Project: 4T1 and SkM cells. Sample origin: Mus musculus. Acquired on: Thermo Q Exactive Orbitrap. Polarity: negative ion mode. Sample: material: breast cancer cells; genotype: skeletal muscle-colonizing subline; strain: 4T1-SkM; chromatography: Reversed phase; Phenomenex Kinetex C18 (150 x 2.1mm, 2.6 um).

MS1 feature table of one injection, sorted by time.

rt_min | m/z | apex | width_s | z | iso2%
0.75 | 65.013 | 2.1e4 | 3 | - | -
0.75 | 100.932 | 6.6e4 | 2 | - | -
0.76 | 274.932 | 8.9e4 | 2 | - | -
0.76 | 172.993 | 8.4e4 | 1 | - | -
0.76 | 342.920 | 7.4e4 | 2 | - | -
0.76 | 398.886 | 6.8e4 | 2 | - | -
0.76 | 464.879 | 6.5e4 | 2 | - | -
0.76 | 410.907 | 6.4e4 | 2 | - | -
0.76 | 208.939 | 6.2e4 | 2 | - | -
0.76 | 343.917 | 6.1e4 | 2 | - | -
0.76 | 411.905 | 5.1e4 | 2 | - | -
0.76 | 114.935 | 5.0e4 | 3 | - | -
0.76 | 130.956 | 3.7e4 | 6 | - | -
0.76 | 344.915 | 3.1e4 | 2 | - | -
0.76 | 401.876 | 3.1e4 | 2 | - | -
0.76 | 276.927 | 3.1e4 | 2 | - | -
0.76 | 400.878 | 3.0e4 | 2 | - | -
0.76 | 131.001 | 1.8e4 | 8 | - | -
0.77 | 300.902 | 1.0e5 | 2 | - | -
0.77 | 148.949 | 9.5e4 | 2 | - | -
0.77 | 294.953 | 9.5e4 | 2 | - | -
0.77 | 377.831 | 9.5e4 | 2 | - | -
0.77 | 320.871 | 9.4e4 | 2 | - | -
0.77 | 250.888 | 9.3e4 | 2 | - | -
0.77 | 175.865 | 9.1e4 | 3 | - | -
0.77 | 185.894 | 8.8e4 | 2 | - | -
0.77 | 131.875 | 8.7e4 | 5 | - | -
0.77 | 191.910 | 8.4e4 | 2 | - | -
0.77 | 184.895 | 8.3e4 | 2 | - | -
0.77 | 128.880 | 8.2e4 | 5 | - | -
0.77 | 154.898 | 8.0e4 | 2 | - | -
0.77 | 91.930 | 8.0e4 | 2 | - | -
0.77 | 172.870 | 7.7e4 | 5 | - | -
0.77 | 139.907 | 7.5e4 | 3 | - | -
0.77 | 134.046 | 7.5e4 | 3 | - | -
0.77 | 389.857 | 7.2e4 | 2 | - | -
0.77 | 378.830 | 7.1e4 | 2 | - | -
0.77 | 326.904 | 6.9e4 | 2 | - | -
0.77 | 128.870 | 6.8e4 | 3 | - | -
0.77 | 309.844 | 6.8e4 | 2 | - | -
0.77 | 376.834 | 6.8e4 | 2 | - | -
0.77 | 321.870 | 6.6e4 | 2 | - | -
0.77 | 129.870 | 6.5e4 | 2 | - | -
0.77 | 138.889 | 6.3e4 | 2 | - | -
0.77 | 379.828 | 6.0e4 | 2 | - | -
0.77 | 314.861 | 5.7e4 | 2 | - | -
0.77 | 252.884 | 5.3e4 | 2 | - | -
0.77 | 454.850 | 5.1e4 | 2 | - | -
0.77 | 253.882 | 5.0e4 | 2 | - | -
0.77 | 138.891 | 5.0e4 | 2 | - | -
0.77 | 148.938 | 4.7e4 | 2 | - | -
0.77 | 311.841 | 4.5e4 | 2 | - | -
0.77 | 130.877 | 4.5e4 | 2 | - | -
0.77 | 465.876 | 4.4e4 | 2 | - | -
0.77 | 136.931 | 4.4e4 | 2 | - | -
0.77 | 137.891 | 4.4e4 | 3 | - | -
0.77 | 226.927 | 4.4e4 | 2 | - | -
0.77 | 220.871 | 4.3e4 | 7 | - | -
0.77 | 124.893 | 4.0e4 | 4 | - | -
0.77 | 266.882 | 4.0e4 | 3 | - | -
0.77 | 455.848 | 3.9e4 | 2 | - | -
0.77 | 154.904 | 3.7e4 | 6 | - | -
0.77 | 186.892 | 3.7e4 | 2 | - | -
0.77 | 140.886 | 3.6e4 | 2 | - | -
0.77 | 304.832 | 3.6e4 | 2 | - | -
0.77 | 248.909 | 3.6e4 | 2 | - | -
0.77 | 130.867 | 3.4e4 | 6 | - | -
0.77 | 308.846 | 3.4e4 | 3 | - | -
0.77 | 259.898 | 3.3e4 | 2 | - | -
0.77 | 131.865 | 3.2e4 | 3 | - | -
0.77 | 176.863 | 3.1e4 | 2 | - | -
0.77 | 334.870 | 2.9e4 | 2 | - | -
0.77 | 368.801 | 2.8e4 | 3 | - | -
0.77 | 145.930 | 2.8e4 | 2 | - | -
0.77 | 316.897 | 2.6e4 | 2 | - | -
0.77 | 145.086 | 2.2e4 | 2 | - | -
0.77 | 235.901 | 2.1e4 | 2 | - | -
0.77 | 565.048 | 9.4e4 | 2 | - | -
0.77 | 164.835 | 9.2e4 | 2 | - | -
0.77 | 125.034 | 8.0e4 | 8 | - | -
0.77 | 110.969 | 6.6e4 | 2 | - | -
0.77 | 114.018 | 5.8e4 | 6 | - | -
0.77 | 218.874 | 4.7e4 | 7 | - | -
0.77 | 137.035 | 4.4e4 | 8 | - | -
0.77 | 127.050 | 4.2e4 | 7 | - | -
0.77 | 131.070 | 4.0e4 | 4 | - | -
0.77 | 231.931 | 4.0e4 | 2 | - | -
0.77 | 312.943 | 3.8e4 | 2 | - | -
0.77 | 152.045 | 3.7e4 | 7 | - | -
0.77 | 222.983 | 3.4e4 | 2 | - | -
0.77 | 628.057 | 3.0e4 | 3 | - | -
0.77 | 132.029 | 2.7e4 | 4 | - | -
0.77 | 141.967 | 2.5e4 | 4 | - | -
0.77 | 164.046 | 2.4e4 | 7 | - | -
0.77 | 130.013 | 2.3e4 | 2 | - | -
0.77 | 158.081 | 2.3e4 | 2 | - | -
0.77 | 139.050 | 2.3e4 | 7 | - | -
0.77 | 119.024 | 2.2e4 | 4 | - | -
0.77 | 110.024 | 2.2e4 | 2 | - | -
0.77 | 335.868 | 1.9e4 | 8 | - | -
